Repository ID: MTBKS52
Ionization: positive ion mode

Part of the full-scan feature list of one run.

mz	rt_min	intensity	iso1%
547.455	16.11	2.2e1	-
660.598	16.12	5.1e1	-
666.625	16.12	5.0e1	-
639.597	16.12	3.5e1	-
541.511	16.12	2.9e1	-
480.424	16.12	2.1e1	-
492.411	16.12	1.8e1	-
559.351	16.12	1.7e1	-
757.501	16.12	1.6e1	-
543.403	16.12	9.2e0	-
648.599	16.13	6.1e1	55
273.157	16.13	2.6e1	-
726.639	16.13	2.0e1	-
653.638	16.13	1.9e1	-
511.478	16.13	1.9e1	-
596.563	16.13	5.7e1	-
609.575	16.13	4.8e1	-
586.491	16.13	3.5e1	-
670.578	16.13	2.9e1	-
182.960	16.13	2.8e1	-
720.693	16.13	2.1e1	-
554.536	16.14	6.6e1	-
616.534	16.14	5.8e1	-
666.637	16.14	4.5e1	-
690.634	16.14	4.1e1	-
572.471	16.14	2.4e1	-
613.504	16.14	2.4e1	-
443.317	16.14	1.6e1	-
257.133	16.14	1.5e1	-
605.538	16.15	4.6e1	-
619.545	16.15	4.1e1	-
587.481	16.15	2.7e1	-
484.460	16.15	2.2e1	-
644.569	16.16	5.0e1	-
628.540	16.16	4.3e1	-
496.449	16.16	3.4e1	-
549.470	16.16	2.7e1	-
514.497	16.16	2.2e1	-
521.447	16.16	2.1e1	-
511.467	16.16	1.7e1	-
664.626	16.17	5.4e1	-
614.516	16.17	3.2e1	-
700.604	16.17	2.3e1	-
601.496	16.17	2.3e1	-
768.679	16.17	1.4e1	-
513.481	16.17	1.1e1	-
524.489	16.18	5.1e1	-
526.491	16.18	4.5e1	-
556.546	16.18	3.1e1	-
718.645	16.18	2.6e1	-
611.592	16.18	2.4e1	-
145.961	16.18	1.5e1	-
100.019	16.18	1.4e1	-
124.093	16.18	1.2e1	-
737.612	16.18	9.1e0	-
576.516	16.18	6.5e1	-
624.607	16.18	5.7e1	-
688.625	16.18	3.9e1	-
146.982	16.18	2.9e1	-
525.481	16.18	2.8e1	-
273.161	16.18	2.7e1	-
506.438	16.18	2.4e1	-
129.997	16.18	1.6e1	-
559.332	16.18	1.4e1	-
560.481	16.19	3.9e1	-
672.588	16.19	3.8e1	-
575.495	16.19	3.2e1	-
523.472	16.19	2.2e1	-
664.611	16.20	5.8e1	-
605.533	16.20	4.5e1	-
158.962	16.20	2.7e1	-
494.437	16.20	2.5e1	-
681.538	16.20	9.1e0	-
561.480	16.21	2.9e1	-
182.187	16.21	2.0e1	-
927.161	16.21	1.6e1	-
538.496	16.22	6.7e1	-
624.594	16.22	6.1e1	-
526.501	16.22	4.7e1	-
642.549	16.22	3.8e1	-
716.658	16.22	2.8e1	-
657.574	16.22	2.4e1	-
573.486	16.22	1.7e1	-
593.551	16.23	5.0e1	-
621.576	16.23	4.3e1	-
338.330	16.23	2.8e1	-
243.879	16.23	1.9e1	-
520.460	16.24	2.7e1	-
186.981	16.24	2.5e1	-
756.495	16.24	2.3e1	-
536.481	16.24	5.2e1	-
591.528	16.24	4.8e1	-
702.645	16.24	3.6e1	-
647.592	16.24	3.6e1	-
635.575	16.24	3.4e1	-
265.962	16.24	2.5e1	-
509.456	16.24	2.1e1	-
533.450	16.24	1.7e1	-
676.620	16.25	5.5e1	-
652.621	16.25	4.2e1	-
603.516	16.25	3.7e1	-
537.479	16.25	3.0e1	-
643.543	16.25	2.8e1	-
634.116	16.25	2.0e1	-
170.098	16.25	1.9e1	-
681.657	16.25	1.9e1	-
596.554	16.26	5.6e1	-
615.522	16.26	2.8e1	-
559.461	16.26	2.2e1	-
570.566	16.26	2.2e1	-
511.465	16.26	2.1e1	-
527.511	16.26	1.5e1	-
630.550	16.27	4.9e1	-
616.529	16.27	4.8e1	-
546.473	16.27	3.5e1	-
537.490	16.27	3.4e1	-
626.621	16.27	2.8e1	-
496.461	16.27	2.7e1	-
112.524	16.27	1.7e1	-
493.424	16.27	9.1e0	-
498.473	16.28	3.4e1	-
649.602	16.29	3.5e1	-
704.635	16.29	3.0e1	-
226.950	16.29	3.0e1	-
336.314	16.29	2.7e1	-
531.421	16.29	2.6e1	-
575.396	16.29	1.5e1	-
497.452	16.29	1.3e1	-
102.096	16.29	1.3e1	-
524.479	16.29	5.3e1	-
619.553	16.29	4.3e1	-
617.538	16.29	4.0e1	-
508.458	16.29	3.3e1	-
700.617	16.29	3.2e1	-
563.499	16.29	3.1e1	-
583.557	16.29	2.8e1	-
530.431	16.29	2.0e1	-
436.346	16.29	1.7e1	-
928.154	16.29	1.3e1	-
574.496	16.30	4.3e1	-
102.132	16.30	2.0e1	-
540.515	16.31	4.8e1	-
441.283	16.31	4.2e1	-
672.601	16.31	4.1e1	-
631.551	16.31	3.8e1	-
716.651	16.31	3.1e1	-
215.123	16.31	2.7e1	-
223.988	16.31	1.9e1	-
715.144	16.31	1.7e1	-
499.480	16.31	1.4e1	-
662.608	16.32	5.9e1	-
646.580	16.32	5.8e1	-
658.575	16.32	4.7e1	-
609.577	16.32	4.4e1	-
522.467	16.32	3.8e1	-
615.510	16.32	2.7e1	-
527.498	16.32	1.8e1	-
517.415	16.32	1.5e1	-
746.690	16.32	1.2e1	-
524.484	16.33	4.5e1	-
666.624	16.33	4.1e1	-
103.963	16.33	2.7e1	-
659.587	16.33	2.6e1	-
712.607	16.33	2.1e1	-
505.426	16.33	1.1e1	-
616.538	16.34	5.5e1	-
628.532	16.34	4.3e1	-
273.162	16.34	3.7e1	-
706.662	16.34	3.1e1	-
182.191	16.34	2.8e1	-
541.512	16.34	2.3e1	-
140.996	16.34	2.1e1	-
634.579	16.35	6.7e1	-
581.547	16.35	5.3e1	-
562.492	16.35	5.1e1	-
226.949	16.35	3.3e1	-
575.490	16.35	3.0e1	-
621.380	16.35	2.6e1	-
171.151	16.35	1.6e1	-
625.483	16.35	1.1e1	-
690.623	16.35	3.9e1	-
686.622	16.35	3.2e1	-
556.535	16.35	3.1e1	-
496.457	16.35	2.5e1	-
714.646	16.35	2.5e1	-
684.587	16.35	2.4e1	-
397.278	16.35	1.7e1	-
748.686	16.35	1.3e1	-
567.533	16.36	4.4e1	-
642.555	16.36	3.7e1	-
597.586	16.36	2.7e1	-
617.093	16.37	4.0e1	-
623.584	16.37	3.6e1	-
600.503	16.37	3.0e1	-
570.558	16.37	2.9e1	-
525.491	16.37	2.5e1	-
611.591	16.37	2.1e1	-
419.304	16.37	1.7e1	-
603.382	16.37	1.5e1	-
113.021	16.37	1.1e1	-
593.545	16.38	4.9e1	-
605.543	16.38	3.9e1	-
663.614	16.38	3.0e1	-
698.612	16.38	2.9e1	-
520.456	16.38	2.7e1	-
484.448	16.38	2.1e1	-
677.625	16.38	1.8e1	-
648.595	16.39	5.7e1	-
508.447	16.39	3.6e1	-
645.565	16.39	3.0e1	-
707.622	16.39	2.2e1	-
111.527	16.39	1.7e1	-
616.098	16.40	5.9e1	-
588.505	16.40	4.9e1	-
595.558	16.40	4.6e1	-
621.576	16.40	3.7e1	-
647.566	16.40	3.6e1	-
589.508	16.40	3.0e1	-
627.155	16.40	3.0e1	-
639.167	16.40	6.3e1	-
534.467	16.40	4.2e1	-
688.630	16.40	3.1e1	-
681.639	16.40	2.6e1	-
700.612	16.40	2.5e1	-
547.461	16.40	2.3e1	-
338.323	16.40	2.3e1	-
141.000	16.40	2.0e1	-
406.307	16.40	1.5e1	-
149.935	16.40	1.1e1	-
510.469	16.41	4.1e1	-
539.498	16.41	3.6e1	-
546.468	16.41	3.2e1	-
427.279	16.41	2.5e1	-
129.993	16.41	2.1e1	-
631.063	16.41	2.1e1	-
170.097	16.41	1.7e1	-
513.471	16.41	1.6e1	-
102.079	16.41	1.5e1	-
486.472	16.41	1.4e1	-
111.522	16.41	1.4e1	-
594.109	16.41	1.0e1	-
602.518	16.42	5.1e1	-
633.564	16.42	3.8e1	-
649.581	16.42	3.0e1	-
102.096	16.42	1.6e1	-
604.540	16.43	6.7e1	-
638.610	16.43	5.4e1	-
602.528	16.43	5.1e1	-
619.564	16.43	3.2e1	-
598.577	16.43	2.9e1	-
498.464	16.43	2.5e1	-
186.973	16.43	1.1e1	-
562.495	16.44	5.5e1	-
597.568	16.44	2.6e1	-
383.269	16.44	1.4e1	-
568.543	16.45	6.2e1	-
658.578	16.45	4.9e1	-
589.501	16.45	4.4e1	-
526.501	16.45	4.1e1	-
563.490	16.45	3.0e1	-
523.476	16.45	2.5e1	-
471.292	16.45	1.9e1	-
609.567	16.46	4.5e1	-
694.657	16.46	3.0e1	-
229.136	16.46	2.9e1	-
702.658	16.46	2.5e1	-
555.533	16.46	2.4e1	-
143.965	16.46	2.2e1	-
728.636	16.46	2.0e1	-
145.965	16.46	1.4e1	-
149.022	16.46	9.1e0	-
553.518	16.46	4.2e1	-
512.479	16.46	3.6e1	-
226.945	16.46	3.0e1	-
537.484	16.46	2.8e1	-
538.497	16.47	5.7e1	-
624.603	16.47	4.8e1	-
567.520	16.47	4.7e1	-
146.983	16.47	3.7e1	-
595.562	16.47	3.6e1	-
656.553	16.47	3.2e1	-
487.327	16.47	2.1e1	-
413.245	16.48	3.8e1	-
642.539	16.48	3.3e1	-
715.131	16.48	1.6e1	-
596.563	16.49	5.8e1	-
569.552	16.49	2.7e1	-
535.477	16.49	2.2e1	-
687.599	16.49	2.1e1	-
636.602	16.50	6.4e1	49
644.559	16.50	5.2e1	-
619.553	16.50	4.6e1	-
583.549	16.50	3.6e1	-
670.580	16.50	3.4e1	-
555.526	16.50	2.5e1	-
597.455	16.50	2.0e1	-
494.447	16.50	1.9e1	-
579.518	16.51	4.2e1	-
584.572	16.51	2.9e1	-
611.584	16.51	2.8e1	-
496.455	16.51	2.8e1	-
705.644	16.51	2.0e1	-
623.578	16.51	3.7e1	-
565.521	16.51	3.5e1	-
215.119	16.51	2.9e1	-
635.572	16.51	2.8e1	-
570.557	16.51	2.8e1	-
640.181	16.51	2.4e1	-
533.455	16.51	1.6e1	-
527.512	16.51	1.4e1	-
619.371	16.51	1.1e1	-
540.512	16.52	4.8e1	-
601.507	16.52	4.2e1	-
633.569	16.52	3.6e1	-
556.549	16.52	2.7e1	-
546.465	16.52	2.6e1	52
399.280	16.52	1.2e1	-
548.483	16.53	4.7e1	-
672.587	16.53	3.6e1	-
324.315	16.53	3.0e1	-
621.394	16.53	2.6e1	-
716.646	16.53	2.1e1	-
492.428	16.53	1.9e1	-
143.962	16.53	1.7e1	-
727.628	16.53	1.4e1	-
559.344	16.53	1.4e1	-
566.530	16.54	6.6e1	-
678.641	16.54	4.0e1	-
551.490	16.54	3.7e1	-
704.659	16.54	3.4e1	-
700.616	16.54	2.9e1	-
561.473	16.54	2.8e1	-
507.435	16.54	2.3e1	-
471.306	16.54	1.8e1	-
617.090	16.54	1.7e1	-
552.511	16.55	5.9e1	-
614.522	16.55	4.3e1	-
674.606	16.55	4.1e1	-
579.531	16.55	3.7e1	-
598.567	16.55	1.8e1	-
563.500	16.56	3.7e1	-
512.486	16.56	3.5e1	-
600.493	16.56	3.1e1	-
520.452	16.56	2.5e1	-
657.543	16.56	2.4e1	-
712.611	16.56	2.3e1	-
391.264	16.56	1.7e1	-
569.443	16.56	1.4e1	-
634.577	16.57	6.6e1	-
568.533	16.57	5.8e1	-
562.496	16.57	5.1e1	-
567.532	16.57	4.5e1	-
595.555	16.57	4.5e1	-
605.530	16.57	4.4e1	-
690.638	16.57	3.7e1	-
698.597	16.57	2.4e1	-
217.104	16.57	1.1e1	-
626.509	16.57	3.2e1	-
629.550	16.57	2.9e1	-
182.190	16.57	2.8e1	-
508.452	16.57	2.7e1	-
689.592	16.57	2.6e1	-
667.620	16.57	2.5e1	-
621.563	16.58	4.3e1	-
702.642	16.58	3.5e1	-
645.568	16.58	3.3e1	-
508.446	16.58	3.2e1	-
512.479	16.58	3.1e1	-
618.551	16.59	6.6e1	-
650.602	16.59	6.1e1	-
644.568	16.59	4.9e1	-
692.647	16.59	3.7e1	-
103.960	16.59	2.0e1	-
530.416	16.59	1.9e1	-
102.074	16.59	1.3e1	-
636.591	16.60	6.2e1	-
690.628	16.60	4.2e1	-
589.509	16.60	3.3e1	-
614.509	16.61	3.2e1	-
549.474	16.61	2.9e1	-
585.469	16.61	2.8e1	-
383.250	16.61	1.2e1	-
662.598	16.62	5.8e1	-
589.483	16.62	3.8e1	-
628.543	16.62	3.5e1	-
577.503	16.62	3.4e1	-
688.627	16.62	3.1e1	-
496.457	16.62	2.7e1	-
399.297	16.62	1.7e1	-
493.419	16.62	1.5e1	-
105.964	16.62	9.1e0	-
550.494	16.62	5.9e1	-
610.579	16.62	5.8e1	-
660.587	16.62	5.0e1	-
721.526	16.62	2.1e1	-
519.431	16.62	1.5e1	-
650.614	16.63	5.1e1	-
588.506	16.63	4.1e1	-
609.571	16.63	4.0e1	-
170.097	16.63	1.4e1	-
